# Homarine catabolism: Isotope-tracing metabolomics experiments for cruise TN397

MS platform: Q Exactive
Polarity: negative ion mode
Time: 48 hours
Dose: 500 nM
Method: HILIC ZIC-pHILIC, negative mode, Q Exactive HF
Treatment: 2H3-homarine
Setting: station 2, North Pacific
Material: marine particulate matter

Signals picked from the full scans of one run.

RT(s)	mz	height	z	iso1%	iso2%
5	94.9795	2.1e7	-	-	-
5	80.9640	9.7e6	-	-	-
5	68.0130	4.7e6	-	-	-
5	86.0236	3.2e6	-	-	-
5	98.0236	3.0e6	-	-	-
5	116.9275	1.6e6	-	-	-
5	75.0076	1.5e6	-	-	-
5	71.0127	1.3e6	-	-	-
5	96.0080	1.1e6	-	-	-
5	113.0346	9.1e5	-	-	-
5	114.0186	7.9e5	-	-	-
5	101.0233	6.6e5	-	-	-
5	100.0029	6.4e5	-	-	-
6	83.0239	6.6e6	-	-	-
6	88.0392	3.8e6	-	-	-
6	65.0133	2.6e6	-	-	-
6	92.0243	2.0e6	-	-	-
6	122.0349	2.0e6	-	-	-
6	82.0287	1.4e6	-	-	-
6	136.0507	1.4e6	-	-	-
6	74.0236	1.3e6	-	-	-
6	134.0350	1.2e6	-	-	-
6	99.0189	1.2e6	-	-	-
6	97.0396	1.1e6	-	-	-
6	125.0346	1.1e6	-	-	-
6	111.0189	1.0e6	-	-	-
6	65.9973	9.8e5	-	-	-
6	69.0082	9.6e5	-	-	-
6	105.0447	9.4e5	-	-	-
6	124.0506	8.4e5	-	-	-
6	137.0347	7.3e5	-	-	-
6	163.0618	7.2e5	-	-	-
6	123.0553	6.6e5	-	-	-
6	111.0553	6.5e5	-	-	-
6	118.0400	6.5e5	-	-	-
8	96.9686	1.2e6	-	-	-
9	209.9488	9.8e5	-	-	-
10	61.9871	1.6e7	-	-	-
13	92.0242	1.1e6	-	-	-
13	120.0556	6.5e5	1	7	-
14	61.0167	6.3e5	-	-	-
23	96.9687	6.3e5	-	-	-
25	82.0399	1.3e6	-	-	-
25	61.0174	7.4e5	-	-	-
28	91.0290	1.6e6	-	-	-
28	132.0558	1.1e6	-	-	-
28	92.0243	1.1e6	-	-	-
31	61.9959	6.2e5	-	-	-
32	80.9640	1.3e6	-	-	-
34	61.0167	9.4e5	-	-	-
36	80.9640	1.1e6	-	-	-
37	92.0243	1.1e6	-	-	-
41	61.9871	4.5e6	-	-	-
44	120.0557	9.3e5	-	-	-
44	107.0433	7.7e5	-	-	-
55	61.9871	4.5e6	-	-	-
56	92.0243	1.1e6	1	6	-
57	80.9640	1.4e6	-	-	-
58	61.0165	1.2e6	-	-	-
60	61.0173	1.4e6	-	-	-
60	135.9441	1.0e6	-	-	-
61	106.0399	1.7e7	1	5	1
61	107.0352	2.8e6	1	4	-
61	91.0290	2.2e6	-	-	-
61	132.0557	1.3e6	-	-	-
61	145.0511	1.0e6	1	8	-
61	120.0556	1.0e6	1	7	-
61	131.0353	9.2e5	-	-	-
61	105.0447	8.7e5	-	-	-
61	121.0509	7.2e5	-	-	-
61	130.0400	6.3e5	-	-	-
62	80.9640	1.3e6	-	-	-
63	82.0399	1.5e6	1	4	-
63	92.0243	1.3e6	-	-	-
63	133.0509	6.5e5	-	-	-
68	80.9640	1.2e6	-	-	-
74	61.9871	4.4e6	-	-	-
76	273.1862	1.2e6	1	24	-
76	61.0166	1.0e6	-	-	-
77	247.1703	4.8e6	1	16	2
77	317.2124	2.1e6	1	21	-
77	227.2015	9.5e5	1	17	-
77	225.1858	9.3e5	1	17	7
78	249.1858	6.2e5	1	20	-
79	199.1699	1.7e6	1	11	-
79	289.1812	1.2e6	1	22	-
79	291.1968	1.2e6	1	22	-
79	205.1230	8.6e5	1	11	-
79	323.2230	6.8e5	1	29	-
81	333.2074	2.2e6	1	22	-
81	263.1654	1.1e6	1	18	-
82	223.0197	8.5e5	-	-	-
83	171.1383	1.2e6	1	10	-
83	162.9816	7.0e5	-	-	-
84	209.0945	2.3e6	1	7	-
85	157.1226	3.1e6	1	9	-
85	107.0433	9.1e5	-	-	-
85	165.0913	6.4e5	-	-	-
87	351.2180	1.2e6	1	21	-
88	143.1068	1.2e6	1	7	-
88	135.9441	1.1e6	-	-	-
90	61.9871	4.8e6	-	-	-
90	61.0007	6.7e5	-	-	-
91	243.1714	1.0e6	1	13	-
92	80.9640	1.1e6	-	-	-
93	212.0747	7.2e7	1	11	4
93	68.0129	6.8e5	-	-	-
94	82.0399	1.9e6	-	-	-
94	61.9960	7.1e5	-	-	-
94	107.0433	7.0e5	-	-	-
94	66.0085	6.4e5	-	-	-
96	171.1019	6.9e5	1	11	-
98	61.0166	9.4e5	-	-	-
99	207.0117	1.4e6	1	10	6
99	229.1556	9.1e5	1	13	-
103	82.0399	1.4e6	1	3	-
106	149.0599	1.8e6	1	11	-
107	115.0754	1.4e6	1	8	-
107	80.9640	1.0e6	-	-	-
107	81.0446	8.1e5	-	-	-
110	61.9871	4.4e6	-	-	-
110	159.0839	1.6e6	1	8	-
111	171.0114	6.4e5	-	-	-
112	91.0290	1.7e6	-	-	-
112	92.0243	1.2e6	1	5	-
112	107.0433	7.8e5	-	-	-
112	105.0447	6.4e5	-	-	-
116	135.0442	1.0e6	-	-	-
117	61.9871	4.1e6	-	-	-
121	109.0396	1.7e6	-	-	-
121	82.0399	1.4e6	-	-	-
123	61.9871	4.2e6	-	-	-
123	61.0167	1.4e6	-	-	-
126	92.0242	1.2e6	1	6	-
127	101.0597	1.2e6	1	5	-
128	61.9871	4.3e6	-	-	-
129	109.0095	7.7e5	-	-	-
130	91.0290	1.9e6	-	-	-
130	107.0433	9.1e5	-	-	-
130	81.0446	6.4e5	-	-	-
130	201.1240	9.7e5	1	8	-
134	91.0209	6.1e6	-	-	-
134	121.0284	5.6e6	1	7	-
134	209.0452	1.4e6	1	10	-
136	231.1349	6.6e5	-	-	-
137	182.0123	2.0e6	-	-	-
137	178.0265	1.7e6	2	15	-
137	187.1083	1.4e6	1	9	-
137	129.0547	6.8e5	-	-	-
137	172.0609	6.8e5	-	-	-
137	357.0619	6.5e5	-	-	-
138	145.0498	4.7e6	1	6	-
138	87.0440	2.3e6	-	-	-
138	85.0283	1.3e6	-	-	-
138	87.0076	1.2e6	-	-	-
138	217.1191	1.1e6	1	8	-
138	80.9640	1.0e6	-	-	-
138	258.1461	8.2e5	1	9	-
139	61.9871	3.8e6	-	-	-
139	137.0347	6.9e5	-	-	-
142	122.0237	2.0e6	1	5	-
143	61.9871	4.0e6	-	-	-
146	80.9640	1.0e6	-	-	-
146	61.0173	8.9e5	-	-	-
148	61.0165	7.3e5	-	-	-
150	80.9640	1.0e6	-	-	-
150	135.9441	8.2e5	-	-	-
151	91.0290	1.3e6	-	-	-
151	132.0557	8.7e5	-	-	-
156	91.0290	1.2e6	-	-	-
157	80.9640	1.3e6	-	-	-
159	61.9871	4.2e6	-	-	-
160	91.0290	1.1e6	-	-	-
168	80.9640	9.8e5	-	-	-
168	92.0243	9.4e5	-	-	-
169	61.0166	6.6e5	-	-	-
172	125.0346	8.9e5	-	-	-
176	82.0399	1.7e6	1	5	-
176	92.0243	1.2e6	1	6	-
180	145.0498	1.2e6	1	7	-
182	80.9640	1.0e6	-	-	-
182	61.9871	4.2e6	-	-	-
184	91.0290	2.0e6	-	-	-
185	135.9441	1.0e6	-	-	-
186	125.0346	1.2e6	-	-	-
188	76.9868	6.3e5	-	-	-
190	80.9640	9.7e5	-	-	-
196	81.0446	7.7e5	-	-	-
197	92.0243	1.2e6	-	-	-
197	132.0557	1.1e6	-	-	-
197	105.0447	7.7e5	-	-	-
199	122.0237	1.2e6	1	7	-
203	61.9871	4.0e6	-	-	-
203	61.0166	1.1e6	-	-	-
203	135.9441	1.0e6	-	-	-
203	249.9767	7.3e5	-	-	-
208	61.9871	3.9e6	-	-	-
209	80.9640	1.0e6	-	-	-
213	71.0126	7.7e5	-	-	-
214	107.0433	8.3e5	-	-	-
215	92.0243	1.3e6	-	-	-
215	76.9868	7.0e5	-	-	-
216	61.9871	3.9e6	-	-	-
216	135.9441	1.0e6	-	-	-
216	80.9640	9.9e5	-	-	-
220	61.0166	1.3e6	-	-	-
222	80.9640	8.7e5	-	-	-
227	61.9871	4.8e6	-	-	-
229	135.9441	1.1e6	-	-	-
229	92.0243	1.1e6	1	8	-
229	80.9640	9.9e5	-	-	-
242	126.9040	4.2e6	-	-	-
244	82.0399	1.7e6	-	-	-
246	255.2331	7.8e5	-	-	-
247	111.0189	6.8e5	-	-	-
248	61.9871	6.6e7	-	-	-
251	61.0006	6.3e5	-	-	-
252	61.0165	1.3e6	-	-	-
253	80.9640	9.3e5	-	-	-
256	248.9733	3.2e7	-	-	-
256	131.0353	6.8e5	-	-	-
257	91.0290	2.4e6	-	-	-
257	82.0399	1.9e6	1	3	-
257	92.0243	1.6e6	1	5	-
257	132.0557	1.3e6	-	-	-
257	107.0433	1.1e6	-	-	-
257	81.0446	8.2e5	-	-	-
257	133.0510	7.0e5	1	8	-
260	71.0126	9.5e6	1	4	1
262	61.0174	9.1e5	-	-	-
270	80.9640	1.0e6	-	-	-
275	164.0710	1.6e6	-	-	-
276	147.0668	6.2e5	-	-	-
277	89.0233	5.4e6	-	-	-
277	91.0290	2.3e6	-	-	-
277	82.0399	1.9e6	-	-	-
277	65.0133	1.8e6	-	-	-
277	61.0166	1.0e6	-	-	-
277	107.0433	9.8e5	1	5	-
277	131.0354	7.3e5	-	-	-
277	111.0553	6.4e5	-	-	-
277	66.0085	6.4e5	-	-	-
279	61.0173	1.1e6	-	-	-
279	80.9640	1.1e6	-	-	-
280	61.9871	5.3e6	-	-	-
283	80.9640	1.1e6	-	-	-
284	61.0165	1.1e6	-	-	-
284	66.0085	6.5e5	-	-	-
292	61.9871	4.8e6	-	-	-
292	135.9442	1.2e6	-	-	-
293	80.9640	1.0e6	-	-	-
296	80.9640	1.0e6	-	-	-
299	106.0400	2.1e7	1	5	1
299	107.0352	3.4e6	1	4	-
299	109.0396	2.6e6	-	-	-
299	91.0290	2.4e6	1	7	-
299	132.0557	1.6e6	-	-	-
299	92.0243	1.6e6	-	-	-
299	120.0557	1.2e6	1	8	5
299	145.0511	1.1e6	1	8	-
299	121.0509	9.8e5	1	7	-
299	105.0447	9.6e5	-	-	-
299	66.0085	8.5e5	-	-	-
299	136.0507	8.0e5	-	-	-
299	130.0401	7.6e5	-	-	-
299	110.0349	7.2e5	-	-	-
299	82.0287	7.0e5	-	-	-
299	122.0349	6.8e5	-	-	-
299	111.0553	6.7e5	-	-	-
299	124.0506	6.6e5	-	-	-
299	131.0354	1.0e6	-	-	-
299	133.0510	9.2e5	-	-	-
299	118.0400	8.0e5	-	-	-
300	61.0166	1.0e6	-	-	-
301	61.9871	4.5e6	-	-	-
308	61.9871	4.6e6	-	-	-
309	134.0463	4.0e6	1	15	-
309	80.9640	8.7e5	-	-	-
309	136.0588	8.6e5	-	-	-
309	61.0174	6.5e5	-	-	-
310	135.9442	1.2e6	-	-	-
314	82.0399	1.9e6	-	-	-
316	135.9441	1.2e6	-	-	-
316	136.0588	8.1e5	-	-	-
319	61.9871	4.7e6	-	-	-
320	61.0166	1.1e6	-	-	-
321	61.9871	4.3e6	-	-	-
321	91.0290	2.1e6	-	-	-
321	93.0002	7.1e5	-	-	-
321	121.0509	6.2e5	-	-	-
322	80.9640	9.9e5	-	-	-
326	91.0290	2.7e6	-	-	-
326	82.0399	2.4e6	1	4	-
326	121.0509	1.1e6	-	-	-
326	105.0447	1.0e6	-	-	-
326	131.0354	9.3e5	-	-	-
326	148.0508	7.4e5	1	7	-
326	118.0400	7.2e5	-	-	-
326	95.0239	7.1e5	-	-	-
326	134.0350	7.0e5	-	-	-
326	163.0618	6.2e5	-	-	-
326	66.0085	6.2e5	-	-	-
326	159.0668	6.2e5	-	-	-
327	61.9871	4.6e6	-	-	-
327	135.9441	1.3e6	-	-	-
327	80.9640	8.9e5	-	-	-
331	135.9441	1.3e6	-	-	-
336	80.9640	9.2e5	-	-	-
337	61.9871	4.3e6	-	-	-
339	76.9688	6.9e5	-	-	-
341	92.0243	1.6e6	-	-	-
342	61.0166	1.1e6	-	-	-
348	80.9640	9.3e5	-	-	-
351	61.9871	4.2e6	-	-	-
353	107.0433	8.4e5	-	-	-
354	132.0557	1.2e6	-	-	-
356	120.0557	9.3e5	-	-	-
357	135.9441	1.0e6	-	-	-
358	61.9871	4.1e6	-	-	-
358	124.9903	6.3e5	-	-	-
364	80.9640	1.1e6	-	-	-
364	107.0433	9.2e5	1	6	-
364	131.0354	6.5e5	-	-	-
365	83.0239	4.7e6	1	3	-
365	68.0130	1.4e6	-	-	-
365	81.0446	1.2e6	-	-	-
365	66.0085	1.1e6	-	-	-
365	136.0507	8.6e5	-	-	-
365	122.0349	7.2e5	-	-	-
365	82.0287	6.9e5	-	-	-
367	61.9871	4.2e6	-	-	-
367	126.9861	6.4e5	-	-	-
369	61.0165	9.5e5	-	-	-
369	105.0447	9.3e5	-	-	-
369	107.0433	9.1e5	-	-	-
370	91.0389	9.6e5	-	-	-
375	124.9904	4.1e7	1	2	5
376	82.0399	1.3e6	-	-	-
377	139.0583	2.0e6	-	-	-
377	79.9561	6.4e5	-	-	-
382	61.0167	1.0e6	-	-	-
385	128.0343	8.6e6	1	6	-
391	91.0290	2.1e6	-	-	-
392	109.0396	2.2e6	-	-	-
392	111.0189	1.6e6	-	-	-
392	82.0399	1.6e6	-	-	-
392	132.0557	1.4e6	-	-	-
392	243.0623	1.3e6	-	-	-
392	120.0557	9.8e5	-	-	-
394	61.0006	6.4e5	-	-	-
395	132.0558	9.1e5	-	-	-
396	91.0290	1.3e6	-	-	-
399	369.0612	8.1e5	1	17	-
400	61.0166	1.4e6	-	-	-
405	82.0399	1.4e6	-	-	-
405	126.9862	1.1e6	-	-	-
405	121.0509	7.8e5	-	-	-
406	109.0396	1.6e6	-	-	-
407	130.0864	2.7e6	1	8	-
407	61.0174	8.2e5	-	-	-
412	135.0303	2.0e6	1	5	-
415	126.9862	1.3e6	1	3	-
415	80.9640	1.1e6	-	-	-
418	61.0175	7.0e5	-	-	-
420	61.9871	3.5e6	-	-	-
425	75.0076	2.1e6	-	-	-
436	61.0166	1.1e6	-	-	-
437	135.9442	1.5e6	1	4	-
447	83.0239	1.9e6	-	-	-
451	140.9184	2.8e6	-	-	-
451	235.9113	1.1e6	-	-	-
452	137.9396	6.5e5	-	-	-
455	80.9157	4.8e7	-	-	-
455	78.9177	4.0e7	-	-	-
455	166.0536	2.6e6	-	-	-
459	62.9961	6.1e6	-	-	-
462	61.9952	8.2e6	-	-	-
463	61.0006	6.8e5	-	-	-
465	135.9442	1.6e6	-	-	-
466	94.9795	1.3e7	-	-	-
466	61.9871	2.8e6	-	-	-
468	155.0012	8.5e6	1	3	4
470	76.9689	8.3e5	-	-	-
472	152.9950	8.6e5	-	-	-
473	142.9163	3.1e6	-	-	-
473	61.0167	1.4e6	-	-	-
479	178.0715	4.1e6	1	7	-
482	116.0706	2.7e6	1	6	-
482	95.9790	7.2e5	-	-	-
483	61.9871	2.9e6	-	-	-
483	107.0352	2.2e6	1	3	-
483	109.0396	1.1e6	1	9	-
483	132.0558	9.3e5	-	-	-
483	121.0509	6.4e5	-	-	-
484	83.0239	1.5e6	-	-	-
491	80.9640	1.3e6	-	-	-
493	91.0290	8.3e5	-	-	-
495	98.9657	7.8e5	-	-	-
496	61.9871	2.3e6	-	-	-
499	98.9657	9.0e5	-	-	-
